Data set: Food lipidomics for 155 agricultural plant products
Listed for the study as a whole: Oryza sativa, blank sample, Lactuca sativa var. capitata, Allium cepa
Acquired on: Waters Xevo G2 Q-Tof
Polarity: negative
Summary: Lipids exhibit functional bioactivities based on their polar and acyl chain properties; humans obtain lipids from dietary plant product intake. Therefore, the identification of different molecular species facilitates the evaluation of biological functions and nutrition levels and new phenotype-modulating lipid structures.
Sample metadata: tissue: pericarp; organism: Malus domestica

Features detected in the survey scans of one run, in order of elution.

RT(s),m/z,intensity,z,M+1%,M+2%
119,615.251,3.0e2,-,-,-
119,485.282,2.8e2,-,-,-
119,603.294,1.9e2,-,-,-
119,686.260,1.4e2,-,-,-
120,1064.521,5.8e2,-,-,-
120,656.262,5.1e2,-,-,-
120,1140.619,4.8e2,-,-,-
120,1129.607,4.0e2,-,-,-
120,541.270,3.9e2,-,-,-
120,633.174,3.6e2,-,-,-
120,635.177,2.1e2,-,-,-
120,617.268,1.8e2,-,-,-
120,133.043,1.0e2,-,-,-
121,581.353,5.5e2,-,-,-
121,625.336,5.1e2,-,-,-
121,1126.613,4.2e2,1,100,-
121,1022.606,3.7e2,-,-,-
121,1065.547,2.9e2,-,-,-
121,1465.926,2.9e2,-,-,-
121,611.209,2.5e2,-,-,-
121,608.394,2.1e2,-,-,-
121,463.090,1.2e2,-,-,-
121,297.243,1.1e2,-,-,-
122,1029.570,4.6e2,-,-,-
122,1023.592,4.5e2,-,-,-
122,557.359,3.2e2,-,-,-
122,215.931,1.5e2,-,-,-
122,614.196,1.3e2,-,-,-
123,99.925,1.8e2,-,-,-
125,322.713,3.3e2,-,-,-
125,144.922,2.7e2,-,-,-
125,1271.751,1.6e2,-,-,-
125,780.225,5.1e2,-,-,-
125,663.397,4.6e2,-,-,-
125,331.949,3.8e2,-,-,-
125,715.369,2.7e2,-,-,-
126,681.384,4.4e2,-,-,-
126,718.325,2.8e2,-,-,-
126,1272.772,1.9e2,-,-,-
126,654.379,1.8e2,-,-,-
126,805.320,1.4e2,-,-,-
127,142.884,2.0e2,-,-,-
127,926.584,4.6e2,2,66,-
128,144.883,1.8e2,-,-,-
128,134.033,2.6e2,-,-,-
128,182.838,2.4e2,-,-,-
128,116.931,1.4e2,-,-,-
129,681.377,5.0e2,-,-,-
129,293.218,2.8e2,-,-,-
129,648.408,2.2e2,-,-,-
130,109.041,5.1e2,-,-,-
130,713.418,1.9e2,-,-,-
131,130.044,2.6e2,-,-,-
131,724.355,2.1e2,-,-,-
132,685.368,1.6e2,-,-,-
133,627.362,5.8e2,-,-,-
133,600.339,5.6e2,-,-,-
133,109.039,3.6e2,-,-,-
133,129.019,1.4e2,-,-,-
134,197.815,4.4e2,-,-,-
134,144.879,2.7e2,-,-,-
134,299.202,2.6e2,-,-,-
134,613.380,2.1e2,-,-,-
134,134.040,1.7e2,-,-,-
134,116.928,1.6e2,-,-,-
134,111.007,1.3e2,-,-,-
135,318.719,1.9e2,-,-,-
135,148.049,2.6e2,-,-,-
135,471.345,2.1e2,-,-,-
135,142.886,1.2e2,-,-,-
136,662.329,2.1e2,-,-,-
136,191.021,1.9e2,-,-,-
136,1038.580,5.4e2,1,48,-
136,1037.594,3.0e2,-,-,-
136,177.909,2.0e2,-,-,-
136,183.946,1.4e2,-,-,-
137,617.191,5.3e2,-,-,-
137,574.406,5.3e2,-,-,-
137,551.340,2.7e2,-,-,-
137,715.251,1.2e2,-,-,-
137,221.904,5.0e2,-,-,-
137,121.042,4.4e2,-,-,-
137,331.951,4.2e2,-,-,-
137,195.810,2.8e2,-,-,-
137,324.712,2.2e2,-,-,-
137,605.296,2.0e2,-,-,-
137,552.382,1.6e2,-,-,-
138,109.039,2.8e2,-,-,-
138,542.393,4.0e2,-,-,-
139,540.336,5.8e2,-,-,-
139,483.295,4.5e2,-,-,-
139,1426.997,5.3e2,-,-,-
139,1098.658,4.6e2,-,-,-
139,903.686,4.5e2,-,-,-
139,1164.810,2.2e2,-,-,-
141,567.384,4.6e2,-,-,-
141,191.018,4.3e2,-,-,-
141,592.421,2.8e2,-,-,-
141,1019.633,2.8e2,-,-,-
142,601.227,5.6e2,-,-,-
